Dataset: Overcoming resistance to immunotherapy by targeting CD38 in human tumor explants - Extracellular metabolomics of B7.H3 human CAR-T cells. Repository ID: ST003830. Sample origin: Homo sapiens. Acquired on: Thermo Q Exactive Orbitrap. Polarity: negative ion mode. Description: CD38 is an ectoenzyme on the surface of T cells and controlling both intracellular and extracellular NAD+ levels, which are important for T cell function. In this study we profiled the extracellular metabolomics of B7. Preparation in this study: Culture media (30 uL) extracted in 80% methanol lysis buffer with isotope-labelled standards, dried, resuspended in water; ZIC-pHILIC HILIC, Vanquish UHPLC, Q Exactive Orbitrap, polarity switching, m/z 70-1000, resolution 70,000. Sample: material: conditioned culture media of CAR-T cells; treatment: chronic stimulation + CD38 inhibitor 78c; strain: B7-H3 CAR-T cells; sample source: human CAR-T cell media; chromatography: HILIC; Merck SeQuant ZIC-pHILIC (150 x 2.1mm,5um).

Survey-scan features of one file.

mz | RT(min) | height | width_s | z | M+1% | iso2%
232.924 | 3.59 | 2.9e5 | 5 | - | - | -
95.061 | 3.61 | 4.5e5 | 17 | - | - | -
255.088 | 3.62 | 1.2e6 | 22 | 1 | 13 | -
203.019 | 3.62 | 5.8e5 | 20 | - | - | -
111.056 | 3.64 | 7.1e5 | 16 | - | - | -
126.019 | 3.64 | 4.7e5 | 35 | - | - | -
243.051 | 3.66 | 6.2e5 | 23 | - | - | -
165.055 | 3.66 | 3.4e5 | 19 | - | - | -
221.030 | 3.68 | 3.7e5 | 27 | - | - | -
299.041 | 3.68 | 2.9e5 | 20 | - | - | -
313.056 | 3.68 | 2.7e5 | 26 | - | - | -
145.014 | 3.70 | 1.7e6 | 31 | - | - | -
138.056 | 3.70 | 1.1e6 | 23 | - | - | -
225.051 | 3.70 | 4.6e5 | 23 | - | - | -
147.066 | 3.70 | 3.6e5 | 22 | - | - | -
350.017 | 3.70 | 2.8e5 | 13 | - | - | -
211.072 | 3.74 | 2.0e6 | 16 | 1 | 10 | -
122.061 | 3.74 | 3.7e5 | 15 | - | - | -
190.048 | 3.74 | 2.8e5 | 15 | - | - | -
227.997 | 3.76 | 2.7e6 | 16 | - | - | -
178.047 | 3.76 | 2.0e6 | 29 | 2 | 19 | -
194.046 | 3.76 | 1.4e6 | 19 | 1 | 10 | -
126.056 | 3.76 | 5.9e5 | 22 | - | - | -
345.126 | 3.76 | 4.4e5 | 12 | - | - | -
149.047 | 3.76 | 4.2e5 | 21 | - | - | -
101.024 | 3.78 | 2.7e6 | 12 | 1 | 5 | -
166.051 | 3.78 | 1.7e6 | 16 | 1 | 8 | 8
177.022 | 3.78 | 1.3e6 | 21 | 1 | 9 | -
115.003 | 3.78 | 6.2e5 | 34 | - | - | -
359.043 | 3.78 | 2.7e5 | 10 | - | - | -
204.033 | 3.80 | 1.8e6 | 21 | - | - | -
124.004 | 3.80 | 1.6e6 | 14 | 1 | 5 | -
73.029 | 3.80 | 7.5e5 | 12 | - | - | -
203.002 | 3.80 | 5.8e5 | 15 | - | - | -
210.088 | 3.80 | 5.4e5 | 41 | - | - | -
158.028 | 3.80 | 3.5e5 | 23 | - | - | -
248.997 | 3.82 | 6.2e5 | 17 | 1 | 14 | 15
125.035 | 3.82 | 5.8e5 | 19 | - | - | -
247.045 | 3.82 | 4.4e5 | 28 | - | - | -
232.119 | 3.82 | 3.0e5 | 35 | - | - | -
